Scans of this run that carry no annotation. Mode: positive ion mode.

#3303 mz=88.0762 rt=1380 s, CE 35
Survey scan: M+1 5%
strong (>30%): 72.0814
medium (5-30%): 54.0179 55.5356

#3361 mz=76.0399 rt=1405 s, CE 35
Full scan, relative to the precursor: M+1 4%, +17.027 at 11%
strong (>30%): 51.7300 55.5761 59.3172 63.7786 68.9076 69.4384 73.3101

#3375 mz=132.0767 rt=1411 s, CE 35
strong (>30%): 86.0973 90.0559 132.0774
medium (5-30%): 119.9508

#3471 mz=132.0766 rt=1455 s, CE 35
strong (>30%): 86.0971 90.0558 132.0766
medium (5-30%): 97.0650

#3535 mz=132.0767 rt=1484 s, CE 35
strong (>30%): 79.9845 86.0973 90.0557 132.0765

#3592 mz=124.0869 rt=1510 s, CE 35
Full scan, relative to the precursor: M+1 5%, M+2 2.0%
strong (>30%): 124.0870
weak (<5%): 83.0612

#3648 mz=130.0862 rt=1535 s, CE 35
strong (>30%): 84.0452 130.0866

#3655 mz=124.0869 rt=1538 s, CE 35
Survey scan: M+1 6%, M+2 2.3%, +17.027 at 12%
strong (>30%): 124.0870
weak (<5%): 83.0609

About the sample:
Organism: Mus musculus
MS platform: Thermo Q Exactive Orbitrap
Sample: time: embryonic day 18; health: normal pregnancy (euglycemic); treatment: 13C-glucose infusion of dam for 3 hours; material: fetal brain; genotype: wild type dam
Dataset: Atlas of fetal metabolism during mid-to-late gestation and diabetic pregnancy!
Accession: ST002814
